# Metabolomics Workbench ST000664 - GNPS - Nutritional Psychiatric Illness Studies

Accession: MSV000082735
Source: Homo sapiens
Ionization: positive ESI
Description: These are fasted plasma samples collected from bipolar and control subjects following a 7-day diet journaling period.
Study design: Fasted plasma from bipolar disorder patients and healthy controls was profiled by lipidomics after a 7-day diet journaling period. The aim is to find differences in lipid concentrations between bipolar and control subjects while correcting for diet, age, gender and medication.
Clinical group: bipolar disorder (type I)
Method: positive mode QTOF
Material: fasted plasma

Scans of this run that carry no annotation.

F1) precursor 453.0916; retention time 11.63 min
abundant: 259.0655
less abundant: 217.0186,453.0938

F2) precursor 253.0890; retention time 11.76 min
abundant: 116.9690,195.0368
less abundant: 59.0635
low abundance: 134.9792,253.0891

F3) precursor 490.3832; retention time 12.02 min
abundant: 237.0834,238.0869,490.3871
less abundant: 100.1127,195.0354,196.0388
low abundance: 59.0633,83.0876,116.9689,217.0161,253.0865,254.0990,285.2382,295.1261,296.1400,296.1595,296.2127,391.2905,427.0139,429.9953,432.1193,455.3329,473.2643,473.2945,473.3162

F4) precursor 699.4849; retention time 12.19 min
abundant: 699.4909
less abundant: 579.5331,601.5158
low abundance: 429.2354,639.1454

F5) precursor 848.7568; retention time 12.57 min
abundant: 848.7648
less abundant: 549.4863,575.5014,577.5192
low abundance: 551.5012,603.5345

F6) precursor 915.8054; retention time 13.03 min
abundant: 915.8096
low abundance: 59.0631,195.0301,611.8993,721.4833,721.5681,721.5887,830.5684,833.6364,855.8851,857.5829

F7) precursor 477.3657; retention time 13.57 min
abundant: 477.3718
less abundant: 59.0630,195.0369,217.0194,314.9843,417.0543
low abundance: 105.0301,116.9656,133.0825,201.0419,205.0474,223.0258,232.9753,259.0625,269.0009,269.0377,283.1251,283.1536,283.1956,283.2248,298.8882,330.9399,345.0908,347.9966,355.1295,356.9942,372.9232,372.9398,372.9879,416.9268,416.9700,416.9959,417.1821,442.3541,460.2651,460.2946

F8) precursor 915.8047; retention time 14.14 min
abundant: 915.8081
low abundance: 59.0624,253.0944,612.8903,721.4910,830.5560,857.5733,912.8876

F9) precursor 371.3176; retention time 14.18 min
abundant: 195.0362
less abundant: 59.0628,116.9684,329.0064
low abundance: 134.9775,184.8556,232.9832,268.2627,268.9501,293.0074,310.9969,353.0444,354.3713

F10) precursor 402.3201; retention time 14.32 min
abundant: 256.9647,341.9406,385.3023
less abundant: 59.0635,156.9660,214.9536,237.9677,257.0031,259.0643,260.0675,281.9371,281.9657,283.2605,339.1494,339.9560,341.9929,342.0686,342.0937,344.0835,367.3116,384.3589,385.1232
low abundance: 154.9359,208.1327,217.0215,232.9651,327.0808,341.1942,342.9634,359.9531,361.2354,367.2230,367.9441,384.3321,385.2518,385.3468

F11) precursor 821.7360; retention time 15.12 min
abundant: 821.7326
low abundance: 59.0627,184.0738,217.0173,238.9998,393.0359,394.0428,433.0458,434.0449,521.4565,522.4543,523.4750,524.4677,536.4800,547.4828,548.4705,548.5071,549.4848,549.5327,550.4733,550.4939,562.4846,564.5165,576.5063,578.5223,610.0529,610.0685,744.6133,761.4001,761.4333,761.8345,762.6235,763.5865,804.0717,804.6982

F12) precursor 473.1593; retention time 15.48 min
abundant: 195.0364,237.0832
less abundant: 116.9684,279.0930,473.1556
low abundance: 134.9781,390.9698,412.9617,412.9901

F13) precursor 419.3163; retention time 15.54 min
abundant: 149.0231,314.9847,419.3116
less abundant: 71.0874,195.0363,358.9530,384.3210
low abundance: 57.0738,85.1034,116.9680,127.1470,135.0062,167.0307,174.1279,198.9568,217.0221,232.9748,237.0837,254.9968,256.9903,257.0052,275.1622,293.1731,298.9498,298.9739,299.0154,332.9926,340.9355,358.8888,358.9797,359.0348,359.0955,384.2793,401.2568,402.2200,402.3490

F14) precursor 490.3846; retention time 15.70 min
abundant: 100.1132,195.0371,237.0825,238.0859,490.3842
less abundant: 196.0369,296.1399,430.0391,432.1079,455.3306
low abundance: 59.0633,83.0890,116.9681,253.0887,257.0274,295.1423,342.0057,342.0229,393.3189,429.9791,430.1694,473.2638,473.2922,473.4067

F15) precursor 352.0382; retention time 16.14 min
abundant: 232.9832,293.0037
less abundant: 146.8740,148.8887,250.9931
low abundance: 59.0632,195.0349,232.9183,291.9732,292.0219,311.0147

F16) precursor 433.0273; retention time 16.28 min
abundant: 239.0001
less abundant: 195.0362,238.0860,239.0895,263.0545,314.9864,345.0607,372.9463,433.0298
low abundance: 59.0653,116.9684,134.9834,149.0230,186.9993,196.0409,197.0446,205.0101,217.0198,221.0096,232.9760,237.0794,268.9585,268.9961,303.0078,312.9557,328.9721,336.3186,347.9654,414.8801,416.2617,416.3284

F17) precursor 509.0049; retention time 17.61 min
abundant: 448.9930
less abundant: 344.9859,448.9305,509.0023
low abundance: 195.0333,262.9805,272.9696,339.0329,388.8658,388.9434,390.9719,421.0463,423.9441

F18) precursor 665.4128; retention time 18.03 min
abundant: 665.4219
less abundant: 656.8974
low abundance: 89.0592,133.0852,146.0932,177.1111,195.0282,221.1441,272.6949,287.2055,456.9940,544.9666

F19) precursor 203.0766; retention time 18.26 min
abundant: 82.9993,101.0104,143.0572
less abundant: 143.0191,161.0702,203.0779
low abundance: 84.0030,111.0031,119.0208,123.0791,125.0689,143.0342,155.0779,161.0223,167.0833,188.1359

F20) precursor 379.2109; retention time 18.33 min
abundant: 214.9541
less abundant: 256.9650,258.9642
low abundance: 98.9759,154.9327,172.9441,196.9437,216.9517,232.9660,256.9998,257.9683,275.0120,318.9621,318.9984

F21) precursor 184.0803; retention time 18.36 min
abundant: 82.9992,101.0080
less abundant: 111.0062,124.0261,143.0188,143.0554
low abundance: 101.9558,109.0648,142.0367,161.0642,166.1313,184.0807

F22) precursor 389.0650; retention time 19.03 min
abundant: 195.0359
less abundant: 116.9683,371.0537
low abundance: 134.9784,389.0620
